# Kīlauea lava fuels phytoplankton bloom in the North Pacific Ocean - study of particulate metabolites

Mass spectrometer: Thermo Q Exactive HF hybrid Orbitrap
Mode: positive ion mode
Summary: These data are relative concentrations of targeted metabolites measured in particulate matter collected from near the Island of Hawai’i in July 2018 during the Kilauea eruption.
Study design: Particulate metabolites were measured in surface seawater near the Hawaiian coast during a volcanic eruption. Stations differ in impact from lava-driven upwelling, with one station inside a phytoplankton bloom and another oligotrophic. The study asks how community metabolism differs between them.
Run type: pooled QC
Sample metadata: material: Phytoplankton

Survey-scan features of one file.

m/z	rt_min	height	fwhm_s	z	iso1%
95.0496	11.93	9.6e4	15	-	-
340.3212	11.93	8.4e4	3	-	-
111.5380	11.93	4.7e4	2	-	-
111.0206	11.94	4.5e5	2	-	-
156.9907	11.94	1.2e5	3	-	-
282.2792	11.95	2.5e5	3	1	24
102.0411	11.95	7.5e4	29	-	-
144.9950	11.95	4.7e4	4	-	-
222.6212	11.96	5.4e4	14	-	-
103.9559	11.97	2.2e5	6	-	-
111.5222	11.97	4.1e4	11	-	-
111.0206	11.97	4.0e5	3	-	-
103.0344	11.97	3.9e4	7	-	-
197.0202	11.98	5.2e4	20	-	-
582.4944	11.98	3.6e4	4	-	-
102.0917	11.99	8.5e4	3	-	-
188.5635	12.00	1.3e5	12	-	-
565.4677	12.00	4.0e4	3	-	-
218.1572	12.00	3.6e4	18	-	-
102.0917	12.01	9.3e4	2	-	-
108.0232	12.01	6.5e4	34	-	-
102.0427	12.01	3.7e4	11	-	-
124.0413	12.02	8.3e4	16	-	-
172.9564	12.04	4.1e5	28	-	-
124.0425	12.04	9.7e4	2	-	-
102.0273	12.04	5.2e4	7	-	-
122.5385	12.04	3.9e4	3	-	-
111.0206	12.05	4.3e5	5	-	-
293.9304	12.06	4.2e4	36	-	-
111.5380	12.10	3.5e4	5	-	-
111.0205	12.11	4.2e5	1	-	-
103.9559	12.12	2.2e5	14	-	-
260.6748	12.13	2.1e5	3	2	39
240.1615	12.13	1.3e5	3	2	30
359.3157	12.13	2.5e5	3	1	20
156.9907	12.13	1.2e5	7	-	-
341.3052	12.13	1.0e5	3	1	25
443.2683	12.13	9.0e4	3	1	25
486.2426	12.13	3.8e4	3	-	-
130.5218	12.14	1.1e5	274	-	-
131.0351	12.14	4.9e4	28	-	-
232.1727	12.14	4.6e4	3	-	-
111.0206	12.15	4.3e5	4	-	-
105.0451	12.15	1.1e5	75	-	-
199.9881	12.19	3.9e5	6	-	-
130.5334	12.19	3.8e5	336	-	-
144.9710	12.19	4.6e4	1	-	-
122.5387	12.19	4.0e4	4	-	-
111.0206	12.20	5.9e5	1	-	-
98.5125	12.20	3.2e5	51	-	-
144.9941	12.20	5.0e4	6	-	-
122.5563	12.20	4.5e4	18	-	-
214.9833	12.20	3.8e4	17	-	-
94.5460	12.22	2.5e5	113	-	-
111.0206	12.22	7.9e5	3	-	-
95.0443	12.22	3.1e5	140	-	-
124.0413	12.22	1.1e5	3	-	-
125.0381	12.22	1.1e5	68	-	-
428.3373	12.22	5.9e4	3	-	-
111.5222	12.23	5.7e4	18	-	-
183.0100	12.23	5.2e4	24	-	-
115.5574	12.23	4.6e4	8	-	-
113.0171	12.23	4.4e4	13	-	-
217.9789	12.23	3.6e4	31	-	-
102.0917	12.25	9.4e4	27	-	-
271.2745	12.28	8.8e5	3	1	15
131.0351	12.28	4.4e4	4	-	-
103.9559	12.29	2.2e5	8	-	-
144.9938	12.31	4.5e4	4	-	-
122.5564	12.31	4.1e4	4	-	-
90.5074	12.32	3.7e4	12	-	-
123.5474	12.32	4.7e4	10	-	-
113.5176	12.32	3.7e4	13	-	-
131.5336	12.33	7.4e5	14	-	-
303.8838	12.33	6.0e5	4	-	-
535.8387	12.33	5.2e5	4	-	-
132.5313	12.33	2.8e5	9	-	-
156.9907	12.33	2.4e5	10	-	-
181.0145	12.33	1.6e5	24	-	-
215.9833	12.33	1.2e5	14	-	-
201.9836	12.33	1.0e5	4	-	-
658.7226	12.33	1.0e5	3	-	-
186.9563	12.33	9.8e4	4	-	-
173.9887	12.33	8.6e4	4	-	-
141.9835	12.33	8.2e4	4	-	-
132.0353	12.33	7.7e4	11	-	-
495.8145	12.33	6.4e4	3	-	-
198.0171	12.33	6.3e4	3	-	-
179.0141	12.33	5.9e4	4	-	-
542.7972	12.33	5.6e4	3	-	-
293.8550	12.33	4.9e4	3	-	-
174.9568	12.33	4.2e4	12	-	-
211.0039	12.33	4.2e4	5	-	-
229.4346	12.33	4.1e4	3	-	-
191.4843	12.33	3.9e4	3	-	-
189.9849	12.33	3.8e4	3	-	-
513.7998	12.33	3.6e4	3	-	-
169.9773	12.33	6.5e5	5	1	3
227.9828	12.33	2.7e5	6	-	-
188.5635	12.33	9.4e4	18	-	-
287.3969	12.33	7.1e4	4	-	-
270.9100	12.33	6.2e4	5	-	-
512.8226	12.33	6.1e4	3	-	-
207.0176	12.33	5.0e4	7	-	-
111.5380	12.33	4.3e4	6	-	-
304.3848	12.33	4.1e4	3	-	-
123.0459	12.34	3.1e5	379	-	-
158.9614	12.34	1.8e5	4	-	-
128.9509	12.34	1.6e5	4	-	-
490.8175	12.34	1.2e5	3	1	23
126.0055	12.34	9.3e4	5	-	-
275.8889	12.34	9.2e4	4	-	-
124.0414	12.34	7.9e4	6	-	-
539.7998	12.34	7.6e4	3	-	-
212.4462	12.34	6.2e4	4	-	-
153.0110	12.34	6.1e4	6	-	-
169.4717	12.34	5.5e4	4	-	-
189.9591	12.34	4.6e4	4	-	-
218.9747	12.34	4.2e4	6	-	-
149.9561	12.34	3.9e4	3	-	-
171.9930	12.34	5.2e5	4	-	-
494.8120	12.34	4.4e5	4	-	-
228.9332	12.34	3.9e5	4	-	-
541.7952	12.34	3.6e5	3	-	-
137.9876	12.34	3.2e5	5	-	-
531.8443	12.34	2.2e5	3	1	21
260.0014	12.34	1.6e5	5	-	-
508.8284	12.34	1.6e5	3	-	-
536.8234	12.34	1.2e5	3	-	-
168.4838	12.34	9.0e4	5	-	-
617.6960	12.34	8.1e4	3	-	-
102.0276	12.34	7.9e4	15	-	-
227.9354	12.34	7.0e4	4	-	-
302.8863	12.34	7.0e4	4	-	-
536.8413	12.34	6.2e4	5	-	-
170.9710	12.34	4.0e4	3	-	-
507.8438	12.34	4.0e4	4	-	-
251.9499	12.34	3.6e4	3	-	-
143.0605	12.35	3.1e5	322	-	-
111.5411	12.35	2.2e5	122	-	-
209.0768	12.35	5.1e4	35	-	-
527.8496	12.35	3.9e4	3	-	-
170.4694	12.36	4.1e5	3	-	-
190.9827	12.36	2.9e5	3	-	-
111.9847	12.36	7.5e4	5	-	-
197.9927	12.36	7.4e4	5	-	-
146.5186	12.36	5.8e4	5	-	-
133.5301	12.36	4.0e4	2	-	-
214.0036	12.36	3.9e4	5	-	-
200.0076	12.37	7.0e5	480	-	-
199.0139	12.37	1.4e5	423	-	-
284.2949	12.38	2.6e5	3	1	21
111.0206	12.38	4.9e5	5	-	-
102.0276	12.39	5.7e4	1	-	-
102.0419	12.40	6.0e4	7	-	-
143.5621	12.40	5.6e4	17	-	-
122.5570	12.40	4.3e4	4	-	-
95.0496	12.41	7.1e4	19	-	-
199.9880	12.44	3.8e5	3	-	-
103.9559	12.44	2.4e5	16	-	-
122.5381	12.44	3.6e4	5	-	-
222.6233	12.45	4.0e4	2	-	-
131.0351	12.46	4.2e4	10	-	-
199.9880	12.46	3.7e5	4	-	-
102.0412	12.47	6.3e4	7	-	-
222.6213	12.47	4.8e4	10	-	-
122.5564	12.48	5.0e4	7	-	-
124.0414	12.49	5.9e4	5	-	-
102.0275	12.49	5.1e4	10	-	-
144.9705	12.49	3.9e4	3	-	-
111.0206	12.49	4.2e5	6	-	-
211.9843	12.50	1.5e5	429	-	-
91.0296	12.53	1.3e5	30	-	-
124.0414	12.55	7.4e4	4	-	-
310.3104	12.55	4.5e4	4	-	-
111.0206	12.56	4.0e5	4	-	-
215.9800	12.60	2.8e5	406	1	7
124.0412	12.61	8.2e4	7	-	-
131.0351	12.61	4.1e4	10	-	-
156.9906	12.61	1.2e5	6	-	-
228.1958	12.61	4.1e4	3	-	-
111.0205	12.62	4.9e5	1	-	-
188.5634	12.63	9.8e4	32	-	-
102.0427	12.64	3.6e4	5	-	-
122.5385	12.65	3.9e4	4	-	-
103.9559	12.65	2.2e5	1	-	-
197.0202	12.65	4.9e4	27	-	-
156.9907	12.67	1.2e5	3	-	-
103.9559	12.68	2.3e5	2	-	-
144.9950	12.68	4.4e4	4	-	-
109.5244	12.68	4.0e4	23	-	-
102.0276	12.68	5.7e4	4	-	-
209.0768	12.68	4.1e4	9	-	-
297.2789	12.70	1.1e5	3	1	18
102.0415	12.70	4.8e4	11	-	-
674.4630	12.71	4.1e5	3	1	43
102.0917	12.71	9.5e4	21	-	-
545.3114	12.71	9.1e4	3	1	40
657.4367	12.71	7.9e4	3	-	-
601.3739	12.71	5.2e4	3	-	-
